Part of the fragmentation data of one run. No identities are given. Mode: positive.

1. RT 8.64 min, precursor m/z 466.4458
175.072=0.56
181.155=0.49
204.862=0.54
205.010=0.49
211.022=0.58
213.053=1.00
219.099=0.75
226.952=0.74
242.279=0.62
294.055=0.60
330.925=0.48
332.942=0.48
400.290=0.64
401.186=0.55
463.268=0.51
463.763=0.63
464.245=0.61
464.298=0.49

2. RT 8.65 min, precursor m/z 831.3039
216.928=0.11
226.950=0.15
297.144=0.12
347.255=0.12
383.191=0.11
405.250=0.13
415.261=0.12
427.225=1.00
428.224=0.24
429.236=0.28
430.243=0.15
431.258=0.37
432.270=0.14
466.530=0.14
493.171=0.11
613.350=0.12
828.535=0.17
828.589=0.15

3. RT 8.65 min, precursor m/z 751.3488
226.952=0.10
289.108=0.06
345.164=0.07
347.253=1.00
348.259=0.15
349.264=0.12
357.102=0.06
387.258=0.12
390.301=0.08
427.218=0.17
428.238=0.08
428.271=0.07
429.243=0.08
430.243=0.08
431.252=0.32
746.398=0.07
749.413=0.07
749.468=0.07

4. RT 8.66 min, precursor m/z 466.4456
133.099=0.48
205.087=0.63
210.119=0.52
231.093=0.56
242.282=0.77
243.285=0.73
261.906=0.49
309.184=0.64
330.123=0.57
330.919=0.51
359.215=0.54
371.216=0.41
383.199=0.43
407.231=0.49
463.261=0.47
463.294=0.51
463.774=1.00
464.283=0.41

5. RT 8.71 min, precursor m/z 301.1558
103.030=0.54
105.069=0.73
117.070=0.55
119.085=0.73
121.100=0.49
133.096=0.62
135.112=0.50
143.084=0.47
147.112=1.00
173.129=0.85
187.109=0.76
213.173=0.78
215.174=0.68
242.195=0.52
257.187=0.62
283.167=0.63
299.193=0.50
299.236=0.84

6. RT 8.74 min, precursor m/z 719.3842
139.074=0.05
158.007=0.04
165.011=0.04
191.084=0.05
226.946=0.12
239.101=0.05
307.154=0.05
371.254=1.00
372.258=0.18
374.237=0.06
380.148=0.06
405.278=0.05
428.247=0.05
487.272=0.06
651.243=0.05
655.383=0.05
699.347=0.07
705.371=0.05

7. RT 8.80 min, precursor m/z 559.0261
177.049=0.61
189.079=0.47
203.069=0.62
239.027=0.47
245.120=0.61
282.278=1.00
288.924=0.52
301.099=0.51
313.177=0.51
416.669=0.52
424.906=0.62
435.296=0.49
463.289=0.47
513.324=0.61
514.338=0.48
537.343=0.67
557.077=0.48
557.110=0.47

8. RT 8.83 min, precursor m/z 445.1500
217.154=0.12
221.051=0.06
247.167=0.07
251.063=0.09
275.104=0.07
277.082=1.00
278.086=0.18
359.161=0.92
360.162=0.38
361.164=0.09
372.247=0.07
427.223=0.84
428.224=0.32
429.233=0.07
431.254=0.06
442.283=0.08
442.763=0.06
443.255=0.07

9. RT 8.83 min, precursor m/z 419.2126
111.079=0.45
137.059=0.84
138.057=0.46
149.061=0.69
160.992=0.45
167.002=0.49
197.060=0.52
199.079=0.56
211.074=0.48
211.118=0.56
256.103=0.46
261.124=0.47
273.127=0.46
285.113=0.45
336.237=0.45
371.242=0.46
399.290=0.72
417.278=1.00

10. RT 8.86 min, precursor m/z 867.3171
277.082=0.31
278.087=0.06
359.160=0.25
360.164=0.05
427.221=0.11
428.227=0.05
445.234=1.00
446.237=0.26
447.239=0.05

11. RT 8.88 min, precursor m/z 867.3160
277.083=0.33
278.089=0.07
359.160=0.29
360.161=0.11
427.224=0.19
428.225=0.05
445.235=1.00
446.236=0.29

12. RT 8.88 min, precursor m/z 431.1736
117.071=0.25
123.010=0.21
149.136=0.22
158.961=0.21
177.023=0.21
184.057=0.21
201.112=0.23
203.098=0.21
219.097=0.19
222.098=0.28
226.949=1.00
231.100=0.24
280.050=0.21
281.153=0.25
287.241=0.25
294.944=0.22
359.182=0.25
429.232=0.47

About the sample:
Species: Cyanobacteria
Instrument: maXis
Preparation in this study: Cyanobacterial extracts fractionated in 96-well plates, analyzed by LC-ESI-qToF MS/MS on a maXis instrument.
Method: LC-ESI-qToF MS/MS, maXis
Title: Cyanobacteria
